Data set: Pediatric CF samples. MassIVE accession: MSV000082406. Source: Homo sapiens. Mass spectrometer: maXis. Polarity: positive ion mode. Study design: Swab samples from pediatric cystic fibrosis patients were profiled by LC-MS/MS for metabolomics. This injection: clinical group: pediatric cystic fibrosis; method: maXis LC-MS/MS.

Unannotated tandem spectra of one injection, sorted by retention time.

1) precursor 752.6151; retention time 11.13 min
strong (>30%): 227.1980 752.6058
medium (5-30%): 228.2017 310.2829
weak (<5%): 117.0850 157.1236 173.1215 183.2158 233.1089 271.2261 272.2351 283.1574 285.2204 295.2253 295.2532 309.2764 311.2875 312.2917 359.3546 433.2965 553.3986 624.4515 748.5568 749.4597 749.6107 749.9592 750.5154 750.6168

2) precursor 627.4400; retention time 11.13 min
strong (>30%): 115.0745 117.0903 157.1217 175.1297 186.1226 233.1733 387.2308 389.2504 409.2628 447.2918 505.3334 561.3554 563.3763 621.4144 625.4811
medium (5-30%): 185.1140 211.0918 234.1772 309.2762 331.1984 438.7875 445.2722 448.2963 503.3181 506.3402 619.4012 622.4248 624.4803

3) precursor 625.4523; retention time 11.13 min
strong (>30%): 175.1278 233.1711 291.2123 447.2907 505.3338 563.3791 621.4156 623.4600 623.5118
medium (5-30%): 117.0905 157.1220 177.1168 186.1204 211.0945 215.1438 234.1758 313.1941 341.2072 380.2381 387.2201 389.2472 445.2715 448.2930 503.3181 506.3392 545.3690 622.4647 622.5349

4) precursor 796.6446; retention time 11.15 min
strong (>30%): 227.1987
medium (5-30%): 133.0858 175.1325 228.2022 233.1740 271.2247 281.2462 283.2598
weak (<5%): 95.0914 137.1026 141.1642 173.1163 183.2093 216.9200 221.1412 282.2473 291.2136 309.2767 310.2792 311.2853 351.2172 359.2770 383.2238 389.2391 452.4180 514.3409 793.5098 793.5876

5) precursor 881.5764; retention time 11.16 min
strong (>30%): 307.2618 879.0995 879.6078 881.5776
medium (5-30%): 115.0760 117.0919 133.0865 226.9487 227.1973 308.2637 363.7622 365.1164 439.3370 447.3247 466.8353 513.3919 514.4050 515.3897 557.4179 558.4238 611.4630 613.4138 877.1057 877.6262 878.1279 878.5671 878.6260 878.7311

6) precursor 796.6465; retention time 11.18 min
strong (>30%): 227.2001 796.6382
medium (5-30%): 117.0938 228.2043 283.2663 493.3856 793.5659
weak (<5%): 158.9607 175.1335 177.1170 183.2086 225.1825 226.9439 233.1686 244.1648 271.2265 295.2667 310.2830 325.2008 365.1309 447.2927 505.3405 506.3291 507.3336 660.4543 790.6035 794.5829 794.6531

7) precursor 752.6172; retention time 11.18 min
strong (>30%): 227.1984 752.6147
medium (5-30%): 177.1138 228.2009 311.2916
weak (<5%): 89.0562 97.1072 127.1107 135.1154 216.1825 221.1335 229.2022 281.2677 283.2640 310.2802 312.2959 315.2577 337.0977 389.2578 402.2404 437.3464 469.2931 748.5358 748.5735 749.5432 749.9407 750.5195 750.5789

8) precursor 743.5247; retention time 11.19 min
strong (>30%): 175.1331 309.2773
medium (5-30%): 99.0847 117.0902 157.1250 173.1165 176.1356 206.1428 215.1455 233.1748 234.1768 262.2550 283.1742 310.2797 397.3756 447.2861 506.3354 562.5121 563.3755 604.4014 621.4155 622.4138 679.4582 680.4450 737.5048 738.5043 740.5629 741.5527

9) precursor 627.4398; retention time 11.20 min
strong (>30%): 117.0894 157.1211 175.1333 233.1741 244.1668 291.2173 389.2507 447.2902 505.3376 563.3741 621.4148 622.4182
medium (5-30%): 115.0754 215.1409 313.1992 331.2094 371.2411 409.7662 429.2836 438.7832 445.2766 448.2932 503.3150 506.3390 564.3788 619.4056 625.4465 625.4935

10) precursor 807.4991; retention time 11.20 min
strong (>30%): 337.1031 493.3849
medium (5-30%): 283.2617 338.1052 381.2604 494.3871 495.3914
weak (<5%): 119.0875 269.1416 284.2661 307.2638 309.2770 323.2553 325.2693 339.1037 493.4833

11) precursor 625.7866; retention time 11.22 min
strong (>30%): 115.0748 117.0895 157.1200 175.1321 186.1226 233.1750 244.1628 389.2487 409.2637 447.2908 448.2936 467.3083 505.3315 563.3754 621.4127 623.5214
medium (5-30%): 215.1443 291.2128 331.2062 371.2375 390.2507 438.2899 467.8095 487.3230 506.3376 564.3819 622.4203 623.4653

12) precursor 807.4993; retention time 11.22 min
strong (>30%): 493.3843 494.3857
medium (5-30%): 283.2609 337.1031 338.1049 381.2571 495.3903
weak (<5%): 307.2584 339.1089 382.2672 493.4827

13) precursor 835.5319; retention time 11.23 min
strong (>30%): 365.1349 493.3829 494.3907
medium (5-30%): 309.2793 366.1381 495.3911
weak (<5%): 227.1974 233.1826 367.1402 369.2382 381.2567 564.3832 764.5757 832.6223 832.6739 833.5881 833.7086

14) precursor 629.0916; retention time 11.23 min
strong (>30%): 283.2599 389.2483 447.2899 505.3314 621.4177 629.0919
medium (5-30%): 117.0914 175.1316 186.1229 233.1756 291.2171 307.2627 313.1980 351.2270 371.2351 380.2466 380.7493 387.2306 409.2614 409.7624 438.2833 438.7886 448.2967 496.3284 506.3358 563.3758 564.3747 627.4509

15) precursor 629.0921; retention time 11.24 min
strong (>30%): 283.2616 389.2505 447.2933 505.3337 621.4158 629.0916
medium (5-30%): 117.0912 157.1244 175.1325 186.1218 233.1735 273.1860 291.2146 307.2588 313.1982 331.2060 342.2170 380.2482 409.2626 437.2719 438.2867 448.2962 467.3058 503.3159 506.3359 563.3749 622.4158 627.4594

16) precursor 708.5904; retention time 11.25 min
strong (>30%): 227.1992 365.1335 708.5842
medium (5-30%): 228.2021 366.1373
weak (<5%): 133.0972 155.1419 165.1317 226.9493 261.1462 263.2333 266.1086 273.1860 283.2584 298.9688 310.2750 311.2872 312.2973 333.2738 347.1313 367.1461 397.3785 483.3865 551.8792 580.4785 583.3838 603.4153 705.4727

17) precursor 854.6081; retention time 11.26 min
strong (>30%): 307.2578 513.3934 852.6118 854.6149
medium (5-30%): 117.0910 133.0853 158.1184 215.1428 233.1754 283.1790 291.2145 293.1457 308.2617 309.2729 319.7160 363.2357 373.0943 385.2620 439.3441 488.3543 513.4447 514.3866 557.4197 561.3804 718.6254 848.6284 851.6418 852.7128

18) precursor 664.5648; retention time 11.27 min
strong (>30%): 227.1997
medium (5-30%): 207.1376 228.2027 311.2880 325.1974 365.1305 661.4838
weak (<5%): 90.9774 111.1197 131.0662 131.0906 133.1019 153.0908 176.1504 197.1072 200.1494 205.1219 229.2079 263.1367 345.2052 349.1226 351.2245 367.2404 378.2226 383.2197 385.2371 662.4880 662.5411

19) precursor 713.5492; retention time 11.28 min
strong (>30%): 713.5494
medium (5-30%): 149.0600 227.2015 228.2032 323.2579 709.5901 710.5982 711.5212
weak (<5%): 133.0841 151.1114 177.0903 179.0663 265.2173 321.2564 325.2221 367.3698 402.2352 403.2408 429.2616 431.3055 466.4159 522.4333 645.4307 645.4800 645.5612 656.4960 692.6433 711.5872

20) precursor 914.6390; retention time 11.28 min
strong (>30%): 157.1237 175.1312 233.1744 407.2982 911.6422 911.6976 911.7353 912.6644 914.6464
medium (5-30%): 115.0751 117.0882 159.1371 204.1543 206.1446 215.1681 226.9508 285.2098 287.1813 291.2205 331.2244 349.2497 389.7680 430.9076 590.4379 598.4598 602.4518 616.4617 912.1780

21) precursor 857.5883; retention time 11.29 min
strong (>30%): 175.1331 307.2630 513.3928 557.4110 854.6069 855.1091 855.6038 857.5892
medium (5-30%): 117.0919 149.0948 157.1188 233.1725 234.1796 263.2332 265.1685 308.2635 337.1648 409.7748 439.3524 440.3112 456.3256 514.3907 558.4172 583.8732 621.4199 795.5441 854.6732 855.6760

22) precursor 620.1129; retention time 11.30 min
strong (>30%): 117.0922 227.2001 291.2140 617.4709
medium (5-30%): 115.0802 121.1272 175.1311 204.1470 213.1667 228.2088 233.1736 255.1591 283.2609 307.1867 337.1059 367.2711 389.2452 389.3012 395.3730 438.7864 447.2849 467.3094 487.3142 505.3262 545.3638 563.3771 564.3778 618.4998

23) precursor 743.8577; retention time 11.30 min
strong (>30%): 175.1325 233.1725 309.2770 505.3354
medium (5-30%): 99.0824 115.0779 157.1245 186.1220 215.1420 215.1560 244.1609 291.2156 310.2775 389.2443 397.3797 438.2833 447.2876 448.2932 467.8095 506.3359 563.3691 621.4188 679.4566 680.4581 737.4949 740.5403 741.5397 741.5866

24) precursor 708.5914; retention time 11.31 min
strong (>30%): 227.2002 365.1344 708.5849
medium (5-30%): 228.2042 311.2888 366.1367
weak (<5%): 108.0865 133.0859 137.1818 195.1427 207.1303 221.1256 229.2092 261.1055 283.2577 284.2639 295.1172 309.2776 310.2839 312.2936 327.1944 337.1016 361.2310 525.4236 705.4871 705.5252 706.4966 706.6099

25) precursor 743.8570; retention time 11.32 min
strong (>30%): 117.0910 175.1317 233.1770 309.2778
medium (5-30%): 108.0845 115.0774 133.0839 157.1214 186.1248 206.1419 291.2150 302.2048 397.3802 409.2697 427.2963 438.2869 447.2908 505.3308 554.3650 563.3749 564.3728 621.4158 679.4612 680.4617 737.4998 740.5546 741.5333 741.5861

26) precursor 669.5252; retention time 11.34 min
strong (>30%): 669.5265
medium (5-30%): 227.1947 228.2029 323.2607 325.1927 365.1359 383.2149 387.2476 665.5647 666.5706 667.4848 667.5438
weak (<5%): 80.9559 109.0638 127.1458 133.0942 191.0625 211.1676 233.1383 293.1828 309.6923 331.1544 342.2155 343.2216 366.1328 385.2305 388.2520 496.8421

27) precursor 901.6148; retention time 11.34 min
strong (>30%): 307.2611 557.4124 898.6373 899.1442 899.6266 901.6184
medium (5-30%): 115.0828 133.0834 175.1423 243.1584 289.2610 308.2675 333.2796 337.1102 361.4166 363.2383 363.7475 374.7819 441.3403 513.3928 514.3969 515.4032 557.4834 559.4468 601.4477 845.6015 897.6679 897.7138

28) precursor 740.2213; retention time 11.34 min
strong (>30%): 117.0917 175.1335 233.1726 389.2452 447.2905 505.3341 563.3840 737.5065
medium (5-30%): 157.1206 186.1220 215.1548 234.1787 244.1620 273.1864 291.2124 292.2112 302.2016 349.2592 362.9244 371.2429 425.2997 445.2778 467.3075 525.3541 543.8918 621.4083 679.4576 737.5984

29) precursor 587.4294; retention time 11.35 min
strong (>30%): 283.2610 587.4321
medium (5-30%): 133.1047 141.0926 144.1084 149.1397 158.9646 177.1288 183.1377 217.1333 235.1300 269.2180 273.1468 275.1255 281.2327 284.2608 301.1819 303.1872 307.2542 315.2024 319.1523 329.2127 331.2364 333.1966 355.2857 457.2995 584.4218 585.4471

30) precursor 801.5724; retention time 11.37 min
strong (>30%): 175.1339 233.1756 467.8087 799.5873 801.5689
medium (5-30%): 115.0747 117.0910 157.1202 159.1367 186.1262 197.1140 406.7870 409.2745 418.2981 425.3078 438.7892 447.2927 503.3332 505.3456 505.3766 521.3830 581.4169 612.4173 679.4564 732.6497 795.5553 796.5544 797.6519

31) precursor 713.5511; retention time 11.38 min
strong (>30%): 713.5522
medium (5-30%): 227.2008 229.2032 323.2551 428.2584 709.6023 710.5945 711.5065
weak (<5%): 99.0374 109.0655 110.1081 115.0742 117.0696 149.1303 153.1143 223.0984 309.2719 312.2271 337.0921 360.2833 383.2209 388.2477 399.2191 405.2514 427.2017 458.3683 643.4428 711.6017

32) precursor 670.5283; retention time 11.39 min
strong (>30%): 670.5276
medium (5-30%): 233.1878 309.2754 323.2533 325.1980 365.1313 366.1361 384.2227 385.2285 387.2474 389.2227 667.4982 668.5792
weak (<5%): 90.9773 111.1179 133.0857 149.1299 183.1078 241.0651 319.2350 326.2038 359.1870 383.2198 386.2269 388.2626 448.2904 458.2986 668.4800

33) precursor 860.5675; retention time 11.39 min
strong (>30%): 307.2615 513.3951 857.0946 857.5848 858.0935 858.6000 860.5747
medium (5-30%): 165.1603 175.1342 188.1029 197.1114 215.1654 308.2649 363.2490 363.7491 385.2566 409.2625 467.8129 473.3157 505.3216 514.3877 543.3944 547.4371 558.4241 632.5066 632.8660 857.6508 858.6649

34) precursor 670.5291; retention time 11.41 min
strong (>30%): 670.5285
medium (5-30%): 227.2058 323.2530 325.1946 365.1359 366.1377 383.2209 385.2292 387.2491 388.2199 389.2415 443.3518 667.4852 667.5476 668.5018
weak (<5%): 153.1262 165.1244 207.1533 229.2079 230.1668 257.0352 283.2574 294.1873 310.2813 331.2151 343.2130 387.2054 415.3270

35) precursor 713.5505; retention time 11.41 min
strong (>30%): 713.5490
medium (5-30%): 107.0859 227.1998 228.2010 275.1655 293.1713 322.2668 337.1058 397.3499 401.2315 429.2580 643.4672 647.4680 709.5845 710.5014 710.5796 711.5114 711.5688 711.6485
weak (<5%): 97.1049 100.1101 123.1366 151.1087 161.1332 181.1554 320.1909 323.2688 710.4236

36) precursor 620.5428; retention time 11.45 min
strong (>30%): 227.1985
medium (5-30%): 210.1119 228.2029 307.1873
weak (<5%): 117.0968 122.1051 125.0999 137.0987 139.0824 158.1248 159.1201 175.1344 183.0974 207.2202 211.0910 227.2674 233.1721 251.1285 283.2607 318.2256 320.1912 365.2026 409.2652 411.2811 451.3441 505.3272 617.4542 618.4891

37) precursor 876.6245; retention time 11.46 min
strong (>30%): 117.0908 307.2612 513.3860 876.6224
medium (5-30%): 87.0462 101.0921 175.1317 177.1092 189.1456 233.1715 308.2644 337.1072 341.2376 350.2649 389.2378 435.2812 514.3920 557.4216 571.4194 615.4683 711.6797 715.6253 810.6179 811.6392 873.6067 873.7236 874.6702 874.7363

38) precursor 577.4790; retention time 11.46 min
strong (>30%): 227.1978 575.4653 577.4779
medium (5-30%): 95.0863 97.0257 145.1010 158.9111 165.0933 183.1028 199.1540 227.2557 228.2050 229.2002 233.1118 261.1097 277.0803 303.2194 311.1939 319.2274 321.2415 324.2809 337.1042 338.1050 339.1192 365.1352 366.1420 443.3468 575.3742

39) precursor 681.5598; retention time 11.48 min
strong (>30%): 337.1030 365.1353 681.5629
medium (5-30%): 283.2617 338.1061 366.1391 401.2258 679.5491
weak (<5%): 127.0749 151.1084 153.0889 209.1138 223.1311 233.0758 243.0975 267.1555 280.1578 284.2710 297.1683 337.0538 339.1158 343.2249 361.2376 366.0966 367.1439 379.2433 399.2164 678.5263

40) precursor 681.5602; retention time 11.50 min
strong (>30%): 337.1015 365.1342 681.5627
medium (5-30%): 279.1582 283.2636 284.2634 297.1694 338.1084 361.2356 366.1385 367.1450 401.2310 679.5379
weak (<5%): 135.0836 151.1132 153.0883 153.1135 195.1042 209.1147 223.1290 233.0699 249.1460 267.1616 285.2788 343.2219 395.2912 409.2717 429.2737

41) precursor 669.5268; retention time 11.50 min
strong (>30%): 669.5268
medium (5-30%): 325.2049 365.1331
weak (<5%): 117.0908 197.1148 199.1484 227.1343 227.2051 227.2337 228.2072 231.1766 251.1558 260.2360 272.2269 311.2922 338.2164 361.2324 366.1343 385.2335 387.2437 389.2324 527.4089 599.4615 607.4611 648.1032 665.5960 666.5638 667.5500

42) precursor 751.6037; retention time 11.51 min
strong (>30%): 751.6069
medium (5-30%): 227.2008 309.2766 310.2834 311.2854 749.5649 749.6092
weak (<5%): 109.1010 123.1194 133.0520 133.0838 134.0853 177.1277 207.1345 228.1994 241.2169 271.2324 311.2146 312.1738 313.3090 317.0150 355.3167 467.2850 468.2866 496.3534 499.3738 625.4811 747.6087

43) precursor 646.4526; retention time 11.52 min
strong (>30%): 99.0805 117.0901 157.1206 175.1328 233.1734 331.2038 337.1028 359.2183 387.2403 389.2494 409.2605 445.2720 447.2890 467.3109 503.3171 505.3317 563.3790 621.4185 643.4821 644.4792
medium (5-30%): 115.0748 244.1625 283.2574 291.2138 329.1927 496.3307 561.3627 619.3961

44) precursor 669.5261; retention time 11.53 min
strong (>30%): 669.5222
medium (5-30%): 227.1987 247.1710 325.1997 326.1985 365.1329 385.2369 666.5695 667.5660
weak (<5%): 83.0883 121.1018 135.1091 157.1211 175.1255 241.1526 243.1303 309.2760 323.2611 337.0981 383.2084 387.2510 388.2548 389.2295 409.2688 439.2887 446.9655 461.3652 667.4916

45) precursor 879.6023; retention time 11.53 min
strong (>30%): 293.1325 307.2625 308.2640 513.3975 557.4128 810.6171 876.6190 877.0999 877.1366 877.6310 877.7166 879.6100
medium (5-30%): 115.0788 117.0858 145.0511 175.1340 233.1805 351.2943 362.2601 385.2680 407.2599 514.3915 558.4306 579.9095 875.6437 875.6897 876.7590 877.2928

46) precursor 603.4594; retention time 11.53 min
strong (>30%): 319.1875 603.4650
medium (5-30%): 261.1086 317.1709 320.1929 321.1947 347.2136 365.1341 366.1354 601.4714 601.5547
weak (<5%): 121.1010 125.1337 152.0051 173.1266 175.1119 207.1781 227.1929 255.2444 269.1400 277.1405 289.1356 317.2051 322.2419 334.1979 345.2342 393.3313 601.1898

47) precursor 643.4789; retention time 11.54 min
strong (>30%): 117.0929 175.1323 233.1713 359.2189 389.2497 447.2922 505.3312 563.3777 621.4132 641.4813 641.5455 643.4749
medium (5-30%): 99.0825 115.0756 137.1061 157.1207 159.1354 176.1373 186.1206 243.1554 291.2161 325.1966 329.2442 409.2647 448.2955 603.3988 619.4019 640.5408

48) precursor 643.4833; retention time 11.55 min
strong (>30%): 108.0864 115.0732 117.0904 157.1213 175.1327 185.1142 186.1215 233.1744 359.2148 387.2335 389.2492 447.2911 505.3316 506.3299 563.3687 621.4175 622.4219 640.5529 641.4733 641.5340 643.4839
medium (5-30%): 215.1633 231.1573 326.1974 331.2119 371.2388 390.2495 437.2750

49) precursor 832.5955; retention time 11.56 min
strong (>30%): 307.2600 513.3871 832.6019
medium (5-30%): 133.0867 221.1546 250.1274 263.2401 289.1288 293.1351 308.2658 319.2154 327.2246 337.0962 341.2053 351.2883 352.2324 439.3150 514.4081 524.3489 557.4173 601.4383 679.9502 694.5808 766.5851 829.5693 829.6343 830.5685 830.6625

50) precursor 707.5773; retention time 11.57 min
strong (>30%): 365.1343 707.5772
medium (5-30%): 227.1991 309.2767 310.2801 311.2895 366.1404 705.5243
weak (<5%): 100.1164 145.0325 207.1359 226.9478 231.0985 231.2067 243.1022 269.1859 312.2902 337.1023 365.2018 367.1306 411.3619 413.3053 546.4542 578.4319 643.4744 703.5261 704.5038 705.5834

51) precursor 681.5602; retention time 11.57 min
strong (>30%): 337.1042 365.1338 681.5624
medium (5-30%): 283.2588 338.1045 366.1376 367.1399 401.2259
weak (<5%): 111.0769 127.0769 133.1049 151.1104 183.1016 195.0973 227.2064 241.2135 261.1895 267.1540 284.2677 297.1660 345.2533 361.2354 368.1518 443.3419 643.4592 665.6607 679.4532 679.5461
